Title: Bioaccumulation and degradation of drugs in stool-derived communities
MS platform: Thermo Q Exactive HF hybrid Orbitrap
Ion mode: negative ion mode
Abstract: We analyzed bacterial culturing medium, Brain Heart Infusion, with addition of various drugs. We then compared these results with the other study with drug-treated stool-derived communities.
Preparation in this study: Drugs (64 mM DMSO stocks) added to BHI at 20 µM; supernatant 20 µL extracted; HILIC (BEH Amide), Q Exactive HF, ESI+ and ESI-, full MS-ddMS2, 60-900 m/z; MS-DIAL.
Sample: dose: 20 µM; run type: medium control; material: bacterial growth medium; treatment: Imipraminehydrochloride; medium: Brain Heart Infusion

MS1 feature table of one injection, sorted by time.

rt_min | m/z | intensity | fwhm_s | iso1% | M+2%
0.43 | 215.038 | 7.7e5 | 2 | - | -
0.43 | 186.040 | 7.5e5 | 2 | - | -
0.43 | 226.018 | 7.4e5 | 3 | - | -
0.43 | 249.153 | 7.3e5 | 2 | - | -
0.43 | 217.017 | 7.0e5 | 2 | - | -
0.43 | 135.970 | 6.7e5 | 3 | - | -
0.43 | 428.186 | 6.6e5 | 2 | - | -
0.43 | 224.935 | 6.1e5 | 2 | - | -
0.43 | 172.991 | 5.5e5 | 2 | - | -
0.43 | 191.019 | 5.1e5 | 2 | - | -
0.43 | 201.022 | 5.0e5 | 2 | - | -
0.43 | 354.240 | 4.5e5 | 2 | - | -
0.43 | 299.919 | 4.4e5 | 2 | - | -
0.43 | 329.234 | 4.3e5 | 2 | - | -
0.43 | 249.985 | 4.3e5 | 2 | - | -
0.43 | 305.216 | 4.0e5 | 3 | - | -
0.43 | 159.924 | 3.6e5 | 2 | - | -
0.43 | 311.169 | 3.2e5 | 4 | - | -
0.43 | 239.997 | 3.1e5 | 2 | - | -
0.43 | 309.044 | 2.5e5 | 2 | - | -
0.43 | 188.002 | 2.4e5 | 2 | - | -
0.43 | 293.049 | 2.4e5 | 2 | - | -
0.43 | 204.993 | 2.2e5 | 2 | - | -
0.43 | 319.231 | 2.2e5 | 2 | - | -
0.43 | 212.002 | 2.0e5 | 3 | - | -
0.43 | 349.867 | 1.9e5 | 8 | - | -
0.43 | 325.185 | 1.9e5 | 4 | - | -
0.43 | 179.082 | 1.7e5 | 3 | - | -
0.43 | 142.996 | 1.3e5 | 2 | - | -
0.43 | 339.200 | 1.3e5 | 4 | - | -
0.43 | 182.045 | 1.3e5 | 5 | - | -
0.44 | 183.848 | 8.4e5 | 2 | - | -
0.44 | 185.845 | 6.3e5 | 2 | - | -
0.44 | 175.061 | 5.1e5 | 3 | - | -
0.44 | 165.019 | 2.9e5 | 3 | - | -
0.44 | 167.046 | 2.5e5 | 2 | - | -
0.44 | 252.948 | 1.9e5 | 2 | - | -
0.44 | 386.842 | 1.5e5 | 3 | - | -
0.44 | 247.120 | 1.5e5 | 3 | - | -
0.44 | 75.008 | 1.3e5 | 11 | - | -
0.44 | 181.098 | 1.3e6 | 6 | 10 | -
0.44 | 128.948 | 7.9e5 | 2 | - | -
0.44 | 213.070 | 7.3e5 | 6 | - | -
0.44 | 173.926 | 2.3e5 | 5 | - | -
0.44 | 119.975 | 2.0e5 | 2 | - | -
0.44 | 139.006 | 1.9e5 | 2 | - | -
0.44 | 80.964 | 1.4e5 | 2 | - | -
0.44 | 437.291 | 1.3e5 | 3 | - | -
0.45 | 187.861 | 1.3e6 | 3 | - | -
0.45 | 94.994 | 1.3e6 | 5 | - | -
0.45 | 189.858 | 8.9e5 | 3 | - | -
0.45 | 242.013 | 7.2e5 | 3 | - | -
0.45 | 164.836 | 5.7e5 | 3 | - | -
0.45 | 130.943 | 4.5e5 | 3 | - | -
0.45 | 136.909 | 2.5e5 | 3 | - | -
0.45 | 214.880 | 2.3e5 | 2 | - | -
0.45 | 128.959 | 2.2e5 | 3 | - | -
0.45 | 170.870 | 2.2e5 | 3 | - | -
0.45 | 255.822 | 2.2e5 | 2 | - | -
0.45 | 256.131 | 2.1e5 | 5 | - | -
0.45 | 257.819 | 2.0e5 | 2 | - | -
0.45 | 377.086 | 1.6e5 | 4 | - | -
0.45 | 182.896 | 1.6e5 | 2 | - | -
0.45 | 141.867 | 1.5e5 | 2 | - | -
0.45 | 248.922 | 1.5e5 | 3 | - | -
0.45 | 191.855 | 1.4e5 | 2 | - | -
0.45 | 128.877 | 1.3e5 | 3 | - | -
0.45 | 277.062 | 1.3e5 | 2 | - | -
0.46 | 180.899 | 4.2e5 | 3 | - | -
0.46 | 146.965 | 4.1e5 | 3 | - | -
0.46 | 129.019 | 3.4e5 | 3 | - | -
0.46 | 151.051 | 3.0e5 | 3 | - | -
0.46 | 207.918 | 2.1e5 | 3 | - | -
0.46 | 134.864 | 2.0e5 | 5 | - | -
0.46 | 129.975 | 1.6e5 | 2 | - | -
0.46 | 102.956 | 1.6e5 | 2 | - | -
0.46 | 404.105 | 1.4e5 | 2 | - | -
0.46 | 119.946 | 1.3e5 | 2 | - | -
0.47 | 198.150 | 3.6e5 | 2 | - | -
0.47 | 421.187 | 3.4e5 | 2 | - | -
0.47 | 140.985 | 2.9e5 | 3 | - | -
0.47 | 167.931 | 2.6e5 | 2 | - | -
0.47 | 225.061 | 2.5e5 | 4 | - | -
0.47 | 204.028 | 2.2e5 | 4 | - | -
0.47 | 276.018 | 1.8e5 | 3 | - | -
0.47 | 99.044 | 1.4e5 | 2 | - | -
0.47 | 214.087 | 1.4e6 | 2 | - | -
0.47 | 231.089 | 1.4e6 | 3 | 11 | -
0.47 | 116.928 | 1.0e6 | 5 | - | -
0.47 | 184.134 | 8.7e5 | 2 | - | -
0.47 | 222.113 | 5.9e5 | 2 | - | -
0.47 | 189.040 | 5.2e5 | 4 | - | -
0.47 | 101.023 | 5.0e5 | 2 | - | -
0.47 | 179.056 | 4.2e5 | 10 | - | -
0.47 | 215.033 | 3.6e5 | 4 | - | -
0.47 | 240.911 | 3.4e5 | 2 | - | -
0.47 | 198.059 | 3.1e5 | 2 | - | -
0.47 | 256.192 | 3.0e5 | 2 | - | -
0.47 | 194.045 | 2.1e5 | 9 | - | -
0.47 | 294.085 | 1.4e5 | 2 | - | -
0.47 | 210.113 | 1.3e5 | 9 | - | -
0.47 | 217.029 | 1.3e5 | 7 | - | -
0.47 | 169.098 | 1.3e5 | 2 | - | -
0.48 | 208.098 | 1.3e6 | 2 | 11 | -
0.48 | 173.081 | 1.1e6 | 2 | - | -
0.48 | 172.080 | 1.0e6 | 2 | - | -
0.48 | 276.124 | 8.2e5 | 2 | - | -
0.48 | 194.082 | 3.8e5 | 3 | - | -
0.48 | 152.071 | 2.7e5 | 2 | - | -
0.48 | 274.109 | 2.0e5 | 3 | - | -
0.48 | 171.066 | 1.8e5 | 7 | - | -
0.49 | 159.102 | 1.2e6 | 3 | 11 | -
0.49 | 138.055 | 1.1e6 | 3 | - | -
0.49 | 313.177 | 9.6e5 | 3 | 15 | -
0.49 | 228.160 | 8.5e5 | 2 | - | -
0.49 | 260.096 | 6.1e5 | 2 | - | -
0.49 | 112.040 | 4.6e5 | 2 | - | -
0.49 | 170.118 | 3.4e5 | 2 | - | -
0.49 | 262.109 | 3.2e5 | 3 | - | -
0.49 | 158.064 | 2.7e5 | 3 | - | -
0.49 | 285.071 | 2.6e5 | 3 | - | -
0.49 | 256.098 | 2.6e5 | 2 | - | -
0.49 | 251.140 | 1.4e5 | 2 | - | -
0.49 | 284.114 | 1.4e5 | 2 | - | -
0.49 | 306.036 | 1.3e5 | 2 | - | -
0.49 | 214.145 | 1.1e6 | 2 | - | -
0.49 | 268.080 | 9.8e5 | 3 | 12 | -
0.49 | 226.108 | 9.3e5 | 3 | 9 | -
0.49 | 401.193 | 8.2e5 | 2 | 16 | -
0.49 | 341.021 | 5.6e5 | 3 | 22 | -
0.49 | 128.107 | 4.2e5 | 2 | - | -
0.49 | 300.018 | 4.2e5 | 3 | - | -
0.49 | 115.039 | 4.0e5 | 3 | - | -
0.49 | 325.966 | 3.8e5 | 2 | - | -
0.49 | 182.118 | 3.6e5 | 3 | - | -
0.49 | 258.051 | 2.7e5 | 2 | - | -
0.49 | 380.157 | 2.6e5 | 3 | - | -
0.49 | 206.064 | 2.6e5 | 2 | - | -
0.49 | 500.262 | 2.6e5 | 2 | - | -
0.49 | 154.050 | 2.5e5 | 6 | - | -
0.49 | 242.082 | 2.4e5 | 2 | - | -
0.49 | 423.176 | 2.4e5 | 2 | - | -
0.49 | 325.177 | 2.2e5 | 2 | - | -
0.49 | 169.050 | 2.1e5 | 2 | - | -
0.49 | 327.963 | 1.8e5 | 2 | - | -
0.49 | 266.140 | 1.7e5 | 2 | - | -
0.49 | 310.986 | 1.7e5 | 3 | - | -
0.49 | 157.086 | 1.7e5 | 3 | - | -
0.49 | 346.023 | 1.5e5 | 3 | - | -
0.49 | 369.167 | 1.3e5 | 3 | - | -
0.49 | 246.080 | 1.3e5 | 3 | - | -
0.50 | 131.071 | 1.0e6 | 1 | - | -
0.50 | 212.093 | 4.9e5 | 6 | - | -
0.50 | 235.080 | 4.9e5 | 5 | - | -
0.50 | 283.076 | 3.8e5 | 2 | - | -
0.50 | 387.178 | 2.7e5 | 3 | - | -
0.50 | 168.102 | 2.0e5 | 5 | - | -
0.50 | 332.136 | 1.9e5 | 3 | - | -
0.50 | 353.101 | 1.6e5 | 2 | - | -
0.50 | 201.090 | 1.5e5 | 3 | - | -
0.50 | 233.043 | 1.4e5 | 3 | - | -
0.50 | 336.068 | 1.4e5 | 2 | - | -
0.50 | 413.155 | 1.4e5 | 2 | - | -
0.50 | 435.177 | 1.3e5 | 2 | - | -
0.51 | 239.140 | 1.1e6 | 4 | 15 | -
0.51 | 401.230 | 6.8e5 | 3 | - | -
0.51 | 262.145 | 6.6e5 | 3 | 17 | -
0.51 | 145.086 | 4.8e5 | 3 | - | -
0.51 | 248.093 | 2.7e5 | 4 | - | -
0.51 | 347.162 | 1.5e5 | 3 | - | -
0.51 | 98.024 | 1.5e6 | 2 | - | -
0.51 | 153.022 | 5.4e5 | 2 | - | -
0.51 | 387.214 | 3.3e5 | 2 | - | -
0.51 | 178.051 | 2.9e5 | 5 | - | -
0.51 | 314.122 | 2.8e5 | 2 | - | -
0.51 | 239.997 | 2.7e5 | 1 | - | -
0.51 | 248.129 | 2.3e5 | 3 | - | -
0.51 | 269.060 | 2.2e5 | 4 | - | -
0.51 | 268.117 | 2.0e5 | 3 | - | -
0.51 | 236.106 | 2.0e5 | 3 | - | -
0.51 | 179.001 | 1.6e5 | 2 | - | -
0.51 | 311.169 | 1.3e5 | 5 | - | -
0.52 | 162.055 | 1.0e6 | 7 | - | -
0.52 | 172.061 | 9.8e5 | 3 | - | -
0.52 | 285.146 | 7.8e5 | 6 | 20 | -
0.52 | 201.113 | 2.5e5 | 3 | - | -
0.52 | 232.101 | 2.4e5 | 4 | - | -
0.52 | 269.187 | 2.4e5 | 3 | - | -
0.52 | 256.119 | 2.2e5 | 3 | - | -
0.52 | 327.005 | 1.9e5 | 5 | - | -
0.52 | 435.214 | 1.8e5 | 3 | - | -
0.52 | 341.135 | 1.7e5 | 2 | - | -
0.52 | 246.117 | 1.6e5 | 2 | - | -
0.52 | 331.133 | 1.5e5 | 3 | - | -
0.52 | 139.039 | 1.4e5 | 4 | - | -
0.52 | 346.060 | 1.4e5 | 2 | - | -
0.52 | 226.054 | 1.3e5 | 4 | - | -
0.53 | 128.948 | 9.7e5 | 2 | - | -
0.53 | 225.124 | 8.6e5 | 5 | 14 | -
0.53 | 343.049 | 8.4e5 | 2 | - | -
0.53 | 354.240 | 8.1e5 | 3 | 17 | -
0.53 | 255.172 | 5.5e5 | 5 | 20 | -
0.53 | 157.050 | 5.4e5 | 4 | - | -
0.53 | 163.039 | 5.0e5 | 3 | - | -
0.53 | 199.058 | 4.5e5 | 3 | - | -
0.53 | 244.098 | 4.3e5 | 5 | - | -
0.53 | 259.192 | 3.8e5 | 2 | - | -
0.53 | 194.996 | 3.7e5 | 2 | - | -
0.53 | 370.068 | 3.6e5 | 2 | - | -
0.53 | 143.034 | 3.1e5 | 4 | - | -
0.53 | 119.975 | 2.5e5 | 2 | - | -
0.53 | 254.103 | 2.2e5 | 4 | - | -
0.53 | 231.160 | 2.0e5 | 2 | - | -
0.53 | 250.120 | 1.9e5 | 3 | - | -
0.53 | 237.124 | 1.7e5 | 6 | - | -
0.53 | 272.114 | 1.7e5 | 3 | - | -
0.53 | 179.071 | 1.5e5 | 4 | - | -
0.53 | 79.956 | 1.5e5 | 3 | - | -
0.54 | 187.097 | 1.5e6 | 2 | - | -
0.54 | 139.003 | 7.0e5 | 2 | - | -
0.54 | 230.082 | 5.3e5 | 7 | - | -
0.54 | 93.034 | 4.9e5 | 4 | - | -
0.54 | 230.996 | 4.3e5 | 4 | - | -
0.54 | 152.035 | 4.1e5 | 2 | - | -
0.54 | 391.034 | 3.1e5 | 2 | - | -
0.54 | 253.002 | 2.6e5 | 3 | - | -
0.54 | 297.145 | 2.4e5 | 4 | - | -
0.54 | 289.156 | 2.1e5 | 7 | - | -
0.54 | 396.214 | 2.0e5 | 4 | - | -
0.54 | 292.119 | 1.9e5 | 6 | - | -
0.54 | 267.135 | 1.8e5 | 11 | - | -
0.54 | 322.177 | 1.8e5 | 5 | - | -
0.54 | 213.994 | 1.6e5 | 3 | - | -
0.54 | 114.092 | 1.6e5 | 5 | - | -
0.54 | 99.925 | 1.5e5 | 11 | - | -
0.54 | 302.140 | 1.5e5 | 5 | - | -
0.54 | 388.225 | 1.4e5 | 3 | - | -
0.54 | 129.018 | 1.4e6 | 1 | 13 | -
0.54 | 190.087 | 7.6e5 | 5 | 13 | -
0.54 | 110.024 | 5.6e5 | 3 | - | -
0.54 | 283.130 | 4.5e5 | 3 | - | -
0.54 | 177.040 | 4.3e5 | 5 | - | -
0.54 | 512.148 | 4.0e5 | 2 | - | -
0.54 | 214.072 | 3.5e5 | 7 | - | -
0.54 | 253.119 | 2.5e5 | 4 | - | -
0.54 | 271.999 | 2.3e5 | 4 | - | -
0.54 | 182.045 | 2.1e5 | 3 | - | -
0.54 | 466.160 | 2.1e5 | 3 | - | -
0.54 | 97.065 | 1.8e5 | 2 | - | -
0.54 | 352.188 | 1.7e5 | 4 | - | -
0.54 | 464.163 | 1.4e5 | 2 | - | -
0.55 | 238.108 | 1.3e6 | 5 | 15 | -
0.55 | 188.897 | 3.6e5 | 2 | - | -
0.55 | 329.234 | 3.4e5 | 2 | - | -
0.55 | 166.050 | 3.2e5 | 11 | - | -
0.55 | 340.224 | 2.8e5 | 4 | - | -
0.55 | 273.125 | 2.5e5 | 5 | - | -
0.55 | 190.894 | 2.5e5 | 2 | - | -
0.55 | 358.166 | 2.1e5 | 6 | - | -
0.55 | 242.103 | 2.0e5 | 3 | - | -
0.55 | 203.073 | 1.9e5 | 2 | - | -
0.55 | 203.129 | 1.9e5 | 3 | - | -
0.55 | 355.092 | 1.6e5 | 2 | - | -
0.55 | 202.929 | 1.6e5 | 2 | - | -
0.55 | 123.056 | 1.5e5 | 2 | - | -
0.55 | 278.104 | 1.5e5 | 8 | - | -
0.55 | 266.016 | 1.5e5 | 3 | - | -
0.55 | 157.067 | 1.5e5 | 3 | - | -
0.56 | 271.167 | 9.8e5 | 6 | - | -
0.56 | 271.130 | 9.5e5 | 6 | - | -
0.56 | 126.019 | 8.6e5 | 2 | - | -
0.56 | 228.124 | 7.7e5 | 5 | 19 | -
0.56 | 173.081 | 7.3e5 | 4 | - | -
0.56 | 355.128 | 5.3e5 | 2 | - | -
0.56 | 224.093 | 4.6e5 | 6 | - | -
0.56 | 124.040 | 4.2e5 | 5 | - | -
0.56 | 309.146 | 3.9e5 | 3 | - | -
0.56 | 269.114 | 2.9e5 | 7 | - | -
0.56 | 241.156 | 2.6e5 | 7 | - | -
0.56 | 252.948 | 2.5e5 | 2 | - | -
0.56 | 164.986 | 2.4e5 | 6 | - | -
0.56 | 299.198 | 2.2e5 | 3 | - | -
0.56 | 143.071 | 2.2e5 | 7 | - | -
0.56 | 396.250 | 2.0e5 | 3 | - | -
0.56 | 139.006 | 1.9e5 | 3 | - | -
0.56 | 188.986 | 1.9e5 | 6 | - | -
0.56 | 181.061 | 1.8e5 | 5 | - | -
0.56 | 385.160 | 1.8e5 | 5 | - | -
0.56 | 271.109 | 1.6e5 | 6 | - | -
0.56 | 341.112 | 1.6e5 | 6 | - | -
0.56 | 369.144 | 1.6e5 | 2 | - | -
0.56 | 230.140 | 1.3e5 | 3 | - | -
0.56 | 141.018 | 1.2e5 | 10 | - | -
0.56 | 285.182 | 9.2e5 | 3 | 19 | -
0.56 | 95.024 | 8.8e5 | 4 | - | -
0.56 | 242.013 | 6.6e5 | 3 | - | -
0.56 | 182.009 | 6.5e5 | 5 | - | -
0.56 | 330.135 | 6.1e5 | 2 | - | -
0.56 | 71.013 | 2.7e5 | 4 | - | -
0.56 | 315.099 | 1.8e5 | 10 | - | -
0.56 | 309.125 | 1.6e5 | 4 | - | -
0.56 | 239.104 | 1.4e5 | 8 | - | -
0.56 | 180.899 | 1.3e5 | 5 | - | -
0.56 | 399.176 | 1.3e5 | 5 | - | -
0.57 | 153.030 | 8.2e5 | 2 | - | -
0.57 | 167.034 | 7.0e5 | 4 | - | -
0.57 | 250.109 | 4.6e5 | 4 | - | -
0.57 | 138.019 | 2.6e5 | 7 | - | -
0.57 | 421.187 | 2.3e5 | 2 | - | -
0.57 | 321.148 | 1.8e5 | 8 | - | -
0.57 | 329.172 | 1.6e5 | 6 | - | -
0.57 | 249.007 | 1.5e5 | 2 | - | -
0.57 | 94.029 | 1.5e5 | 4 | - | -
0.57 | 437.292 | 1.5e5 | 3 | - | -
0.57 | 109.040 | 1.5e5 | 5 | - | -
0.58 | 216.980 | 6.6e5 | 4 | - | -
0.58 | 275.140 | 3.7e5 | 5 | 19 | -
0.58 | 185.042 | 3.6e5 | 3 | - | -
0.58 | 278.140 | 1.4e5 | 8 | - | -
0.58 | 206.951 | 1.3e5 | 2 | - | -
0.58 | 205.073 | 4.2e5 | 4 | - | -
0.58 | 257.984 | 3.1e5 | 3 | - | -
0.58 | 273.088 | 3.0e5 | 6 | - | -
0.58 | 208.061 | 1.6e5 | 7 | - | -
0.58 | 272.133 | 1.4e5 | 4 | - | -
0.58 | 124.991 | 1.3e5 | 4 | - | -
0.59 | 197.045 | 7.3e5 | 7 | - | -
0.59 | 159.066 | 6.6e5 | 3 | - | -
0.59 | 174.059 | 4.6e5 | 6 | - | -
0.59 | 279.109 | 4.4e5 | 3 | - | -
0.59 | 317.172 | 3.5e5 | 5 | - | -
0.59 | 202.072 | 3.3e5 | 5 | - | -
0.59 | 147.044 | 2.4e5 | 5 | - | -
0.59 | 143.051 | 2.4e5 | 3 | - | -
0.59 | 123.019 | 2.3e5 | 4 | - | -
0.59 | 250.942 | 1.6e5 | 2 | - | -
0.59 | 171.066 | 1.5e5 | 3 | - | -
0.59 | 197.022 | 1.5e5 | 3 | - | -
0.59 | 71.049 | 1.5e5 | 3 | - | -
0.59 | 275.039 | 1.3e5 | 3 | - | -
0.59 | 217.072 | 1.3e5 | 8 | - | -
0.60 | 260.970 | 1.2e6 | 3 | - | -
0.60 | 255.129 | 1.1e6 | 3 | - | -
0.60 | 257.114 | 8.9e5 | 4 | 10 | -
0.60 | 229.033 | 8.9e5 | 3 | - | -
0.60 | 323.098 | 7.9e5 | 2 | - | -
0.60 | 220.098 | 7.8e5 | 6 | 12 | -
0.60 | 244.029 | 3.4e5 | 3 | - | -
0.60 | 301.974 | 3.4e5 | 3 | - | -
0.60 | 108.045 | 3.3e5 | 6 | - | -
0.60 | 128.071 | 3.2e5 | 5 | - | -
0.60 | 333.028 | 3.2e5 | 3 | - | -
0.60 | 207.051 | 3.1e5 | 5 | - | -
0.60 | 199.072 | 2.9e5 | 3 | - | -
0.60 | 249.153 | 2.7e5 | 4 | - | -
0.60 | 377.018 | 2.7e5 | 2 | - | -
0.60 | 274.093 | 2.4e5 | 6 | - | -
0.60 | 283.166 | 2.4e5 | 7 | - | -
0.60 | 245.096 | 2.2e5 | 6 | - | -
0.60 | 184.043 | 2.1e5 | 6 | - | -
0.60 | 168.066 | 2.0e5 | 12 | - | -
0.60 | 227.104 | 1.7e5 | 7 | - | -
0.60 | 199.978 | 1.7e5 | 4 | - | -
0.60 | 216.124 | 1.7e5 | 9 | - | -
0.60 | 245.007 | 1.7e5 | 2 | - | -
0.60 | 290.161 | 1.6e5 | 2 | - | -
0.60 | 227.092 | 1.5e5 | 3 | - | -
0.60 | 328.958 | 1.5e5 | 2 | - | -
0.60 | 326.209 | 1.4e5 | 5 | - | -
0.60 | 179.046 | 1.4e5 | 4 | - | -
0.60 | 220.061 | 1.3e5 | 7 | - | -
0.60 | 157.011 | 1.2e5 | 3 | - | -
0.61 | 186.023 | 1.4e6 | 4 | 8 | -
0.61 | 142.032 | 1.2e6 | 5 | - | -
0.61 | 228.033 | 6.2e5 | 6 | - | -
0.61 | 303.156 | 4.5e5 | 6 | 18 | 40
0.61 | 198.077 | 3.8e5 | 7 | - | -
0.61 | 262.109 | 3.0e5 | 6 | - | -
0.61 | 204.070 | 2.7e5 | 3 | - | -
0.61 | 127.000 | 2.7e5 | 5 | - | -
0.61 | 421.162 | 2.4e5 | 2 | - | -
0.61 | 334.151 | 2.2e5 | 3 | - | -
0.61 | 272.170 | 2.0e5 | 5 | - | -
0.61 | 224.056 | 1.8e5 | 5 | - | -
0.61 | 175.097 | 1.8e5 | 3 | - | -
0.61 | 264.018 | 1.7e5 | 8 | - | -
0.61 | 295.130 | 1.5e5 | 4 | - | -
0.61 | 209.082 | 1.4e5 | 7 | - | -
0.61 | 182.082 | 1.3e5 | 8 | - | -
0.61 | 274.039 | 1.3e5 | 5 | - | -
0.61 | 202.964 | 5.1e5 | 3 | - | -
0.61 | 180.981 | 4.5e5 | 6 | - | -
0.61 | 295.086 | 4.2e5 | 2 | - | -
0.61 | 206.996 | 3.2e5 | 4 | - | -
0.61 | 241.029 | 2.3e5 | 4 | - | -
0.61 | 339.156 | 2.1e5 | 6 | - | -
0.61 | 318.028 | 2.0e5 | 4 | - | -
0.61 | 140.071 | 1.7e5 | 11 | - | -
0.61 | 535.256 | 1.5e5 | 4 | - | -
0.62 | 257.151 | 1.2e6 | 6 | 15 | -
